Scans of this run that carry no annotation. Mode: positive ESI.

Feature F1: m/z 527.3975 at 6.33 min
227.1988;100
228.2022;14
509.3672;16
510.3720;4
527.3959;5

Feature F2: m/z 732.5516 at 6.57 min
133.0840;58
161.1337;34
173.1298;30
247.2009;36
677.3490;31
712.5918;72
713.5893;78
715.5113;39
729.4440;50
732.5543;100

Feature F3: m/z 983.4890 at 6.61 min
561.3630;8
563.3448;12
623.3643;11
683.3846;11
743.4027;10
863.4387;11
923.4609;15
981.5068;58
981.6431;10
983.4908;100

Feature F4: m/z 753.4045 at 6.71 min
453.3022;8
513.3214;8
573.3313;9
633.3604;12
693.3815;26
749.4720;22
750.4709;25
751.4191;24
751.4822;15
753.4026;100

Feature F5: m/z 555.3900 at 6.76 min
227.1978;100
228.1989;9
255.2292;6
553.3416;10
555.3917;21

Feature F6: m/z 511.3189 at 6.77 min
89.0583;8
117.0872;5
133.0848;6
175.1299;9
227.1982;100
228.2011;11
255.2290;42
256.2337;11
509.3071;7
511.3164;59

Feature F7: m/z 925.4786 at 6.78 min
625.3616;15
683.4218;10
685.3835;17
743.4252;12
805.4409;34
865.4324;11
866.4671;11
921.5928;9
923.5021;27
925.4846;100

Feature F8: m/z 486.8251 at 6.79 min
89.0568;11
95.0823;6
123.1155;10
133.0815;6
166.0850;9
255.2300;100
256.2357;24
413.2460;13
485.1918;6
485.2699;55

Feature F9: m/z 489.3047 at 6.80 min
133.0829;8
211.2039;6
227.1977;18
233.2188;6
255.2297;66
256.2309;6
413.2863;7
486.2713;4
487.3582;48
489.3024;100

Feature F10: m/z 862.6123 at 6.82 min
89.0579;8
133.0839;9
255.2302;100
256.2321;16
862.6111;41

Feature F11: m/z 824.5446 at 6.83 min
255.2281;2
256.2320;2
595.3287;3
820.5931;4
824.5448;100

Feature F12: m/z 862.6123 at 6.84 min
89.0578;6
133.0848;8
255.2304;100
256.2340;18
862.6111;54

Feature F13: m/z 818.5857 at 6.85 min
89.0580;6
133.0841;9
255.2302;100
256.2329;15
818.5859;82

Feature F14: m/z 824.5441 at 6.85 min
255.2315;3
256.2338;3
595.3319;2
820.5920;2
824.5443;100

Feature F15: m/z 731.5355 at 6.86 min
89.0574;6
133.0839;6
255.2300;100
256.2339;16
713.5046;7
731.5344;20

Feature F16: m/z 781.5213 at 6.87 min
779.5142;100
781.5204;11

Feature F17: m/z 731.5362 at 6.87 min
89.0580;5
133.0842;8
255.2300;100
256.2334;15
713.5081;11
731.5362;34

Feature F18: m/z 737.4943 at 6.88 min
735.4877;100
737.4959;10

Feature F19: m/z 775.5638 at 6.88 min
133.0859;5
255.2301;100
256.2321;14
757.5281;6
775.5608;16

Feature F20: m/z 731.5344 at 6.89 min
89.0576;5
133.0835;5
255.2298;100
256.2334;15
713.5054;5
731.5361;13

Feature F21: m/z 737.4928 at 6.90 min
735.4879;100
737.4943;10

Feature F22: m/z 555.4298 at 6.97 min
255.2300;100
256.2326;15
537.3994;18
538.4033;5
555.4281;7

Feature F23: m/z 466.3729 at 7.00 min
255.2296;100
256.2348;16
449.3459;11
450.3531;4
466.3741;6

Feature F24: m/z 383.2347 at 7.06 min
83.0067;36
121.1033;50
143.0185;55
163.1400;34
171.1356;36
207.0461;28
323.2475;28
344.2777;33
381.2584;40
381.3232;100

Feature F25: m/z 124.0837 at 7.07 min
83.0613;4
124.0846;100

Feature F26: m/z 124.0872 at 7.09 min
83.0587;3
124.0850;100

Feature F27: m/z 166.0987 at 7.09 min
84.0414;6
102.9645;7
123.0761;7
124.0842;52
125.0698;4
166.0957;100

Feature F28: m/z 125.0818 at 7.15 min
85.0465;100

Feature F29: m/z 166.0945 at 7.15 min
84.0404;12
120.0822;6
124.0840;78
125.0688;18
148.0871;7
149.0141;8
166.0981;100

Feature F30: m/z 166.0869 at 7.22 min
83.0569;12
84.0601;7
124.0840;100

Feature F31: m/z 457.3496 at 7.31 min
115.0763;3
123.1175;3
133.0998;3
200.1084;3
283.2607;3
307.2632;4
397.8564;3
442.1440;3
454.3315;3
457.3474;100

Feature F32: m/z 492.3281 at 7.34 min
98.9843;9
133.0825;11
165.0856;13
210.2014;13
239.2355;10
283.1809;10
283.2605;100
284.2635;40
479.3954;14
490.3879;15

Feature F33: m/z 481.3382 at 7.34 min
89.0587;40
96.0872;7
133.0827;28
177.1096;19
200.1749;8
233.1691;7
283.2608;100
284.2671;23
285.2558;7
479.3332;8

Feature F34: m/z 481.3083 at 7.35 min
89.0574;14
117.0903;3
133.0845;9
177.1100;4
199.1243;3
283.2616;64
284.2651;14
481.3062;100

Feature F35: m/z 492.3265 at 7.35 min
79.0566;6
89.0582;13
133.0857;8
144.0784;6
199.1193;9
210.1212;6
255.2253;6
283.2622;100
284.2636;20
490.3933;6

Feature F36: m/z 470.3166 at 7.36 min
94.9632;12
103.0519;13
133.0848;12
144.0733;13
210.1084;12
283.2612;100
284.2641;20
333.1898;25
467.5369;21
468.3068;12

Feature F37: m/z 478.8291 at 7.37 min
89.0574;10
133.0840;13
139.1500;5
166.0857;5
177.1018;5
221.1368;7
239.2336;8
283.2606;100
284.2629;18

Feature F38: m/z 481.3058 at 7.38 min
89.0580;3
133.0837;2
239.2348;2
265.1632;2
283.2616;15
284.2645;3
478.2863;1
478.8029;2
479.3348;2
481.3069;100

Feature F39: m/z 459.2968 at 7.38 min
87.0423;7
89.0592;7
129.0482;5
133.0830;18
239.2404;7
283.2616;82
284.2642;7
285.2665;6
457.3107;7
459.2932;100

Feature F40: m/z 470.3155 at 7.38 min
89.0546;9
115.0703;9
168.1535;10
273.2506;9
283.2599;100
284.2593;12
333.1954;8
467.2784;13
467.5356;11
470.3174;19

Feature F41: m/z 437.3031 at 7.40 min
89.0573;42
98.9823;41
125.1288;16
133.0811;57
134.0862;18
283.2610;100
284.2655;18
317.2411;34
377.2512;30
435.3074;33

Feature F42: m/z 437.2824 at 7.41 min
89.0562;6
98.9807;11
177.1083;11
221.1246;6
283.2639;33
284.2636;7
377.2645;10
403.1926;5
434.7755;7
437.2843;100

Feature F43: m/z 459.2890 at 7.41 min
89.0627;6
121.0943;6
148.1178;6
171.1349;12
283.2250;7
283.2620;17
403.2803;7
448.3022;9
456.7884;8
459.2925;100

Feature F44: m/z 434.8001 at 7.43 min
89.0568;9
95.0854;11
97.0973;10
98.9818;100
175.1072;10
239.2413;11
255.2277;12
355.2248;13
355.2859;12
377.2628;12

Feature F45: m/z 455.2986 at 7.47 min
95.0837;9
131.0866;6
135.0745;5
165.1243;5
181.9219;5
247.2051;5
361.1119;7
394.7459;7
453.4240;5
455.2973;100

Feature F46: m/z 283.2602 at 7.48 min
85.0978;11
86.0964;6
89.0559;6
133.0850;7
137.1286;4
231.1191;7
261.8976;3
281.2441;3
283.2611;100

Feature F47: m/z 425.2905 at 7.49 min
89.0553;8
143.1054;6
161.1372;6
165.0921;9
203.1017;8
376.7211;8
405.3435;8
410.3125;6
423.2801;10
425.2888;100

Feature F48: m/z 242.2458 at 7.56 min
81.0667;4
84.0766;4
85.0989;15
91.0522;5
93.0640;5
107.0832;4
114.1243;4
224.2050;6
242.2458;100

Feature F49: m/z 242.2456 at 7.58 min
84.0786;12
86.1046;7
97.0984;15
165.0313;6
219.8635;13
223.1622;7
226.1801;11
239.9833;8
242.2464;100

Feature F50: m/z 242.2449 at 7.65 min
83.0189;44
85.1036;22
105.0414;19
111.1128;22
121.0979;24
131.0807;27
181.1494;21
215.0880;17
242.2470;100

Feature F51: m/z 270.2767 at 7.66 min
85.1031;2
143.0305;1
153.1446;1
188.1193;1
214.0961;1
229.1371;1
231.1198;2
270.2773;100

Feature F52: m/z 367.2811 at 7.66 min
115.0729;8
159.9804;6
241.2068;5
263.2383;7
282.1869;9
285.0145;7
305.2400;4
333.2761;4
351.2704;7
367.2781;100

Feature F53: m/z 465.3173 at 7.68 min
90.0633;6
117.0902;6
124.1156;7
238.1075;6
290.1409;8
297.2758;6
345.2751;10
405.3008;10
408.2525;7
465.3134;100

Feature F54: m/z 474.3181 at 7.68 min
123.1192;13
124.0746;14
133.0845;10
135.1253;13
181.1622;9
309.2774;19
441.2708;9
463.8104;10
472.3153;14
474.3143;100

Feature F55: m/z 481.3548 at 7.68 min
100.0480;9
119.0854;10
177.8257;7
195.0982;6
209.1288;6
232.1541;8
318.6930;7
433.2055;7
479.4086;7
481.3495;100

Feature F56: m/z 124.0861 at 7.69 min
83.0576;3
83.9852;3
97.0683;2
124.0850;100

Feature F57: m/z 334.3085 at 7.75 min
91.0520;10
95.0834;4
109.0617;3
148.0850;4
154.1191;5
170.1519;5
193.0870;4
311.9257;6
332.3273;19
334.3068;100

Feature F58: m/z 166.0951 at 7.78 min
121.9769;9
124.0849;83
125.0687;6
149.0809;10
150.0607;5
166.0952;100

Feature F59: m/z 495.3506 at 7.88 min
87.0421;9
89.0578;9
133.0851;28
155.1005;8
177.1049;10
221.1397;6
267.2743;5
311.2925;100
312.2954;23
493.3573;5

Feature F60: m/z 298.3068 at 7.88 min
105.0668;11
161.1300;9
224.1945;8
225.8794;6
227.0762;8
227.8941;7
256.2616;10
257.2439;17
283.1713;6
298.3066;100

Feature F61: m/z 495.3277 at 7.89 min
87.0421;4
89.0572;12
133.0844;26
177.1095;17
267.2709;4
268.2682;6
311.2927;69
312.2935;22
362.2096;3
495.3229;100

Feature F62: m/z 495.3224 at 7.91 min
85.1006;3
89.0581;5
98.9824;6
133.0823;7
155.0061;3
177.1133;6
267.2694;3
311.2940;32
312.2935;11
495.3222;100

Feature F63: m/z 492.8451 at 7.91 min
89.0544;12
133.0842;26
165.0868;12
177.1144;14
205.0663;10
267.2670;22
311.2935;100
312.2959;40
356.3133;10
491.3278;9

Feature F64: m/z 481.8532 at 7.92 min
123.1133;21
124.8369;15
133.0840;19
166.0900;15
178.1201;15
267.2671;25
311.2916;100
323.9507;17
479.3014;15
480.3155;26

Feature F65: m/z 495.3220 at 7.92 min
83.0067;5
155.0927;4
166.0753;5
247.0564;5
267.1743;7
268.2719;4
311.2988;18
312.2926;10
375.3640;4
495.3207;100

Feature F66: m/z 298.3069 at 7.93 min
239.2328;4
239.2563;4
256.2614;87
298.3068;100

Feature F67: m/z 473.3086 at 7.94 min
133.0828;14
267.2676;9
283.2578;13
311.3010;30
312.2862;12
312.3148;9
320.2628;12
471.3216;21
471.4510;11
473.3136;100

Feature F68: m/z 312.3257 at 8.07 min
82.0117;3
88.0743;6
144.1404;3
170.1895;3
171.0856;3
184.9013;4
207.2070;4
269.3081;3
310.2997;5
312.3222;100

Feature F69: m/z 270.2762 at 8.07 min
95.0846;7
97.0989;6
254.1364;9
265.0590;10
270.2777;100

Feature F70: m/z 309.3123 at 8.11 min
180.1666;58
209.1164;100
236.8611;66
260.8394;66
268.2966;63
276.8725;58
291.3038;76
295.1290;79
304.8031;84
309.3169;79

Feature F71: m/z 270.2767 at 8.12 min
83.0818;5
97.0993;5
215.8760;5
230.1408;3
243.1232;4
270.2785;100

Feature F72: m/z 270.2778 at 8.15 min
83.0818;13
90.0531;7
97.1011;9
149.0608;11
175.1456;5
209.1502;7
211.1136;7
211.1607;5
270.2764;100

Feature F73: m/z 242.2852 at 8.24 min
115.9604;50
186.0991;100
223.0907;63
226.9234;66

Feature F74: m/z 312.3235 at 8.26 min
98.0962;6
140.1507;5
185.1494;7
214.2144;9
228.2444;9
276.2060;9
277.2032;7
301.8029;9
310.3150;20
312.3224;100

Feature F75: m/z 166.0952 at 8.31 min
84.0426;10
123.0769;5
123.8618;5
124.0830;49
166.0964;100

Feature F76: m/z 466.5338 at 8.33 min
126.0205;8
161.0716;8
183.2153;7
270.2791;8
312.3252;7
313.2702;8
327.1998;7
335.1812;9
453.3079;8
466.5289;100

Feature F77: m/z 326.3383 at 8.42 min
89.0471;6
197.1274;6
225.0894;5
229.1861;5
237.1153;6
246.2842;7
284.2939;21
284.9607;7
324.2993;10
326.3375;100

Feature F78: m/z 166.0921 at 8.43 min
84.0428;7
85.0351;6
98.0685;5
107.0822;6
124.0840;37
150.0675;8
166.0948;100

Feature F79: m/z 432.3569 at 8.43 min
85.0999;8
98.9817;100
137.0581;8
152.0808;8
167.0695;12
191.1071;15
221.1157;7
228.9972;7
285.1894;9
430.1992;9

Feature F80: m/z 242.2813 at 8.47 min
83.0199;6
103.0565;6
215.0618;4
223.1992;6
242.2851;100

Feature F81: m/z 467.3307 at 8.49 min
93.0707;25
149.1307;13
159.1136;15
162.9025;12
227.1883;11
242.2477;12
263.8450;13
280.8084;12
346.3658;15
467.3369;100

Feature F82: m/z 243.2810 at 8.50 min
155.1710;77
183.0338;68
184.1019;81
199.1543;84
216.1101;81
225.2163;100
226.1800;71

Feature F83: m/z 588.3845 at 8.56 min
86.0576;33
101.0679;19
115.1086;28
117.0881;14
175.1286;36
227.1946;16
233.1735;28
558.0101;19
585.9202;13
588.3882;100

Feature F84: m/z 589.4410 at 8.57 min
115.1110;28
117.0884;100
175.1292;93
233.1725;47
310.3054;51
352.2497;51
568.5195;30
585.8936;37
586.0569;35
587.4163;78

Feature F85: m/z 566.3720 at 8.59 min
125.1002;8
161.1214;10
227.1983;29
228.2069;9
282.2780;26
283.2903;9
308.2941;9
310.3040;15
311.3171;12
566.3734;100

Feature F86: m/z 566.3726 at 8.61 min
132.0980;10
162.9107;11
227.1985;34
255.2238;14
282.2764;35
310.3067;37
346.2316;11
550.5951;12
563.3756;10
566.3680;100

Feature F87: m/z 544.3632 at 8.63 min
81.0312;13
117.0909;10
145.0811;9
175.1259;16
227.0900;9
227.1971;19
228.2016;23
244.1618;18
287.0886;9
544.3619;100

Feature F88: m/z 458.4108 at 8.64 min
164.0813;20
165.0900;46
166.0925;12
191.1067;14
193.1200;70
376.2737;10
429.3761;43
430.3887;10
455.1760;11
458.4102;100

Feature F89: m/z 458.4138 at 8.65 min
165.0883;36
171.0801;8
192.1137;14
193.1176;23
194.1301;10
233.1506;8
360.3112;8
429.3716;30
430.3816;7
458.4127;100

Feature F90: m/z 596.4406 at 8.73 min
86.0581;33
117.0904;56
182.1182;30
215.1277;35
234.1864;33
310.3108;100
312.3385;29
314.2761;30
327.3420;30
594.6075;33

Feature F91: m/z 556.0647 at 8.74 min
81.0296;15
99.0778;16
117.0866;25
175.1288;14
186.1211;12
215.1388;9
233.1698;10
262.1954;12
553.4065;100
554.4147;76

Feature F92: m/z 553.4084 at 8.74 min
99.0796;9
117.0901;27
175.1299;9
186.1257;12
204.1547;8
264.0604;8
550.6292;31
551.5087;8
551.6206;10
553.4130;100

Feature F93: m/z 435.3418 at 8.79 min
98.9825;100
178.9972;4
267.1657;5
433.3012;12

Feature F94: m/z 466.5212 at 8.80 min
212.2038;58
265.2617;50
285.2448;54
341.2801;100
384.2239;46
421.2762;50
421.3326;54
441.0215;54
450.4557;75
463.3019;56

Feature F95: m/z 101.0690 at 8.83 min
100.0751;13
101.0275;7
101.0689;100

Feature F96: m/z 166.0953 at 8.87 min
81.0685;2
123.0693;2
124.0846;48
125.0696;5
133.8612;4
148.0811;7
149.0755;2
150.0645;3
166.0956;100

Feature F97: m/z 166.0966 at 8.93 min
123.0869;6
124.0846;90
166.0955;100

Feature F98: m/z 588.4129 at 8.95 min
117.0863;90
173.0849;55
186.1242;57
324.3573;57
325.2295;60
483.2281;53
523.2819;76
558.0236;67
586.0472;100
586.4944;59

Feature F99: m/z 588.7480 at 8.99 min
81.0313;77
175.1385;96
204.1559;62
234.1822;65
247.8256;87
285.2209;73
371.7294;58
501.4250;83
586.0406;100
586.1578;75

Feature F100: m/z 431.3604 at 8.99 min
80.9722;8
83.0867;6
98.9833;100
116.9911;6
165.0523;6
165.0878;12
167.0691;24
291.1869;6
429.2663;10
429.4555;6

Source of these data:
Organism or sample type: Homo sapiens
Instrument: maXis impact HD
Run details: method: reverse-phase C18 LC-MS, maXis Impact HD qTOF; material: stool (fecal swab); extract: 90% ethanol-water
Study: American Gut Phase 1 - Metabolomics
Repository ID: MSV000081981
